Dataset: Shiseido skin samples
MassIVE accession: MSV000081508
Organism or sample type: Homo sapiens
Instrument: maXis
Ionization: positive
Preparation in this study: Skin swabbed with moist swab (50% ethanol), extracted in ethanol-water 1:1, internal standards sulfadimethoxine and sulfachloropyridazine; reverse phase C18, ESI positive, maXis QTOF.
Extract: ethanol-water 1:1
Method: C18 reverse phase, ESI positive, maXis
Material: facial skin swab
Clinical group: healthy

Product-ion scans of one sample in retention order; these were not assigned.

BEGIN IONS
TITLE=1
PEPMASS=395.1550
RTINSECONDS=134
207.050 123
240.893 35
249.012 138
258.105 141
261.032 171
263.080 255
276.080 139
290.843 118
293.323 166
293.935 72
296.089 24
305.093 135
310.909 82
320.873 114
327.292 59
351.118 128
353.135 86
356.884 123
368.988 77
370.989 51
373.214 61
373.938 109
378.826 83
393.207 43
395.157 999
END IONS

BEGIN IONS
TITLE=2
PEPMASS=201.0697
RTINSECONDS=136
97.022 124
119.996 80
167.015 80
183.976 107
184.964 70
201.072 999
END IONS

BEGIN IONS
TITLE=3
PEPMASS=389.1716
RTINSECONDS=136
133.100 824
237.870 198
278.345 641
289.783 160
290.197 160
296.850 618
308.905 519
315.841 496
316.845 770
328.970 747
336.881 679
343.032 648
360.216 526
360.247 534
369.369 572
369.893 526
370.877 999
372.916 595
387.241 297
END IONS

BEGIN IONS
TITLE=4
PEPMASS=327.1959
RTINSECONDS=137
89.059 228
107.072 23
131.068 12
133.085 454
134.091 32
177.112 254
178.116 31
195.121 17
221.138 47
239.150 53
283.176 80
327.201 999
END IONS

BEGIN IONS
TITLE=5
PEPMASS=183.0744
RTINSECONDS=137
100.992 21
124.974 34
131.972 37
139.051 212
142.984 27
145.013 19
146.936 16
153.953 16
155.965 14
159.971 59
161.008 16
161.064 508
162.065 27
177.978 19
178.980 17
183.076 999
END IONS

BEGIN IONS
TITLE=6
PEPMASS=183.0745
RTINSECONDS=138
97.039 9
106.945 13
113.035 12
117.039 16
126.043 35
131.969 8
133.965 11
138.040 9
139.052 66
145.014 15
148.059 11
154.061 9
159.969 35
160.055 11
161.064 389
162.067 22
163.030 16
164.105 8
169.795 11
172.961 10
174.083 8
181.038 30
183.077 999
END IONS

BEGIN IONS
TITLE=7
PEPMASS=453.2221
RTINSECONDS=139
97.024 757
130.999 552
189.118 515
216.011 106
216.956 500
268.946 424
271.172 348
287.972 507
322.115 401
322.966 288
325.926 114
326.161 166
326.282 129
328.346 273
353.873 447
378.827 363
379.975 833
384.336 462
386.892 568
388.835 886
399.892 757
415.850 379
419.833 999
432.859 590
434.394 159
441.875 500
451.177 772
END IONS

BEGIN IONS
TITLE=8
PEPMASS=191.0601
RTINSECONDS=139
112.018 427
125.987 486
138.029 565
143.997 358
146.086 381
150.966 164
159.068 296
169.054 657
180.000 217
191.061 999
END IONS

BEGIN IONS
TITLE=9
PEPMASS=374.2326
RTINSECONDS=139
133.086 385
147.111 244
162.953 465
189.097 332
218.088 164
255.844 343
302.974 282
309.054 255
326.977 290
327.197 999
328.207 473
333.060 263
346.973 267
355.167 286
356.890 420
357.152 259
357.206 210
359.408 244
368.226 206
372.260 926
372.314 42
END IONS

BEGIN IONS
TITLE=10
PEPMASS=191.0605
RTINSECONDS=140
125.983 181
138.034 724
139.035 152
143.997 123
152.981 110
156.962 358
162.010 210
163.029 144
169.051 254
174.971 179
191.062 999
END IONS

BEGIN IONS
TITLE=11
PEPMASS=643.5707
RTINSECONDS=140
183.077 999
212.129 67
298.919 42
303.931 103
321.152 73
335.066 62
365.131 90
368.865 69
375.326 25
402.482 124
427.811 45
464.869 61
484.522 55
484.961 40
510.583 95
510.785 121
544.291 53
548.962 24
564.743 55
567.511 83
581.122 74
601.142 54
608.770 49
END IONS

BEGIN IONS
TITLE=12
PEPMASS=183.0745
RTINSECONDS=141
84.956 44
115.966 59
119.000 22
127.938 52
130.965 34
131.973 77
139.052 80
141.960 16
143.995 33
144.028 34
145.018 28
145.949 50
148.017 47
159.968 191
161.062 307
163.029 33
163.067 61
177.983 27
183.076 999
END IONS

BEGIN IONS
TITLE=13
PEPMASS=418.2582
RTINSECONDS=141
89.062 34
101.060 32
133.085 95
145.086 72
195.118 29
207.121 36
239.148 32
295.174 34
349.185 25
357.213 26
401.237 999
402.240 189
403.247 21
418.263 128
END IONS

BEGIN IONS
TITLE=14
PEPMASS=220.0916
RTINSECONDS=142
145.016 14
163.032 31
167.064 22
172.029 10
176.072 30
189.045 20
198.084 115
199.092 18
200.998 20
207.057 15
220.095 999
END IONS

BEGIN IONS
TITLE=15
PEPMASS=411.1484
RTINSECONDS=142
156.862 76
251.078 323
251.142 176
252.090 474
259.082 306
277.102 537
280.210 365
300.870 386
301.861 340
307.877 424
316.848 344
321.123 298
341.250 248
341.870 332
348.220 256
365.147 999
366.159 550
367.149 306
370.889 172
371.873 302
388.893 470
390.901 546
391.198 357
392.127 319
393.196 411
406.901 176
409.174 243
END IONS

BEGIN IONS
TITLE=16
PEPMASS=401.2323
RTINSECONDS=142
89.061 357
101.057 66
115.089 24
127.073 118
131.051 58
131.071 127
133.087 999
145.091 341
151.094 46
163.095 102
177.112 743
189.108 254
195.124 387
227.219 39
241.907 20
251.143 89
267.876 27
267.914 52
274.958 103
276.830 91
283.163 90
289.151 68
295.179 121
313.387 50
314.189 53
340.974 65
355.874 112
356.888 69
357.202 85
360.885 74
360.922 50
373.342 107
382.223 87
386.392 104
392.238 64
399.119 77
END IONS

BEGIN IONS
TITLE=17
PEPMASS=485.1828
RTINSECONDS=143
120.080 30
175.029 23
185.112 29
189.041 31
207.045 35
208.049 21
219.052 41
251.074 28
263.078 93
272.124 25
289.095 40
289.165 24
307.109 65
314.860 25
351.137 111
352.128 52
384.858 30
395.157 78
395.203 24
412.064 34
412.934 23
428.847 27
434.837 34
439.184 999
440.186 143
441.137 25
441.178 63
442.188 23
448.173 33
455.839 22
464.862 34
467.872 24
472.341 28
480.878 25
483.140 29
483.197 50
END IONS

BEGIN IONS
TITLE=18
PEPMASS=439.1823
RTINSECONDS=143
121.081 681
187.021 540
219.047 133
281.084 555
298.897 999
311.836 399
313.889 511
314.083 466
330.042 688
340.901 881
359.285 133
362.161 133
363.913 533
386.881 540
410.866 311
412.829 289
413.916 548
END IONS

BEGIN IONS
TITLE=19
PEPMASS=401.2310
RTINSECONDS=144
101.058 62
133.085 393
134.091 95
145.087 120
177.112 59
186.021 55
188.932 36
189.091 47
189.113 84
194.914 49
195.127 41
203.132 37
207.120 44
215.127 52
233.067 47
233.136 47
239.152 82
251.157 103
253.057 29
268.112 27
270.900 16
295.174 135
308.311 21
313.192 58
314.857 52
340.202 24
353.195 15
357.208 94
357.265 45
379.899 64
381.082 56
383.142 29
401.235 999
END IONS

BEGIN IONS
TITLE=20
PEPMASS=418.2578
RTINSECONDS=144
86.094 61
89.056 33
101.062 51
133.083 96
145.086 34
161.007 37
177.096 36
177.142 39
189.107 78
204.071 26
207.120 35
220.095 40
255.076 36
258.888 27
283.171 33
286.092 24
298.111 30
303.831 26
322.886 40
335.159 35
351.878 32
352.396 53
352.857 43
357.163 28
357.218 27
374.052 30
376.885 25
381.835 35
401.236 999
402.205 30
402.239 211
402.359 33
403.247 29
403.387 51
404.892 22
414.096 47
END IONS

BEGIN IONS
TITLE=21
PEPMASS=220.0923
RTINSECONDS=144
101.058 42
132.042 55
145.015 30
145.050 91
147.022 85
158.075 9
161.988 69
165.093 95
167.061 83
175.025 69
176.067 105
193.059 103
207.049 64
216.030 50
220.094 999
END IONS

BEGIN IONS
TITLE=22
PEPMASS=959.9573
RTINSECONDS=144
229.926 628
469.001 999
694.691 390
754.164 895
781.179 647
864.979 666
918.080 228
940.974 343
950.480 457
957.988 600
END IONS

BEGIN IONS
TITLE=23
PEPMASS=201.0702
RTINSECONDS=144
140.030 50
159.970 78
174.982 57
177.976 95
183.984 57
185.085 113
201.071 999
END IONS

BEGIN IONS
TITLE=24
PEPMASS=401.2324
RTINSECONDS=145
101.056 38
117.056 113
133.084 288
145.082 119
146.826 22
149.100 125
177.111 233
189.110 244
195.126 151
233.130 59
234.139 97
243.938 87
251.132 74
255.061 80
295.168 72
320.865 91
331.209 60
334.979 24
350.861 60
355.223 71
357.221 124
358.986 66
359.882 86
365.768 75
367.379 109
368.887 37
371.199 36
376.003 28
379.069 85
385.045 91
399.311 51
401.237 999
END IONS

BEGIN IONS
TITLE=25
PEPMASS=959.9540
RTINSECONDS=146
451.492 247
631.778 51
768.262 51
786.711 109
902.038 120
911.669 85
941.463 122
959.968 999
END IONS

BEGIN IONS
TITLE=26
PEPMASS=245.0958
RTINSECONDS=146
109.067 151
186.988 144
189.046 83
196.935 278
197.983 181
200.918 179
245.097 999
END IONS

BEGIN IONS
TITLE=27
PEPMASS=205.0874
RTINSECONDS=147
84.963 5
113.036 6
117.039 13
139.047 17
145.018 7
146.995 6
152.060 6
161.063 182
162.069 8
163.027 10
163.061 8
181.041 14
182.111 7
183.076 208
184.075 12
189.042 30
205.090 999
END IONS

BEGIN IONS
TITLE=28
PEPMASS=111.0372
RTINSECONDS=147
88.023 999
92.991 420
96.007 280
END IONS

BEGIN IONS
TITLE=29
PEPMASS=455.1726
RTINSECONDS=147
189.040 62
190.046 29
207.052 37
233.070 113
251.080 65
259.081 53
277.097 91
278.096 25
303.113 20
321.122 21
365.160 34
409.173 999
409.264 27
410.174 191
411.187 39
END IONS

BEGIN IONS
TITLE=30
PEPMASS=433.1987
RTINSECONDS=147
129.063 279
133.081 336
148.059 320
175.100 328
193.069 275
194.066 173
239.150 305
278.934 396
281.175 219
288.168 441
290.903 287
303.080 211
305.898 350
307.134 238
309.192 192
321.129 185
324.873 543
332.871 558
353.231 155
371.232 999
372.224 573
388.898 283
395.183 381
396.207 268
414.891 238
415.205 403
416.175 83
430.706 238
431.258 411
END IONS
